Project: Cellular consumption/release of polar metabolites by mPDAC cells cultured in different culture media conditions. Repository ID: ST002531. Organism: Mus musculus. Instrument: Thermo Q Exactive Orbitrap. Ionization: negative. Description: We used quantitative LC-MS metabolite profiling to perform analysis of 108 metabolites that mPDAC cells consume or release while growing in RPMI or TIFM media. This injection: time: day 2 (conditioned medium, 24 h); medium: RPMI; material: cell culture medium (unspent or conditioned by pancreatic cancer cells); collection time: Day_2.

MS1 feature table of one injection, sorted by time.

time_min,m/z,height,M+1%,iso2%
9.20,360.118,5.6e4,-,-
9.20,271.321,5.6e4,-,-
9.20,138.002,5.3e4,-,-
9.20,79.106,5.1e4,-,-
9.20,98.797,5.1e4,-,-
9.20,130.846,5.0e4,-,-
9.20,166.994,4.9e4,-,-
9.20,436.950,4.9e4,-,-
9.20,152.873,4.8e4,-,-
9.20,74.203,4.6e4,-,-
9.20,173.091,4.6e4,-,-
9.20,155.718,4.2e4,-,-
9.20,82.636,4.2e4,-,-
9.20,85.183,3.9e4,-,-
9.20,179.924,3.4e4,-,-
9.20,73.909,3.2e4,-,-
9.22,96.959,2.0e5,-,-
9.22,96.985,1.7e5,-,-
9.22,215.018,1.4e5,-,-
9.22,335.021,7.7e4,-,-
9.22,256.744,6.5e4,-,-
9.22,168.752,6.4e4,-,-
9.22,192.244,6.3e4,-,-
9.22,85.189,6.3e4,-,-
9.22,159.567,5.7e4,-,-
9.22,74.210,5.6e4,-,-
9.22,205.875,5.5e4,-,-
9.22,237.872,5.3e4,-,-
9.22,245.159,5.1e4,-,-
9.22,121.235,4.8e4,-,-
9.22,136.086,4.7e4,-,-
9.22,117.436,4.7e4,-,-
9.22,74.206,4.4e4,-,-
9.22,206.196,4.3e4,-,-
9.22,85.186,4.1e4,-,-
9.22,74.221,3.8e4,-,-
9.22,86.021,3.8e4,-,-
9.22,166.936,3.8e4,-,-
9.22,74.843,3.6e4,-,-
9.22,75.477,3.1e4,-,-
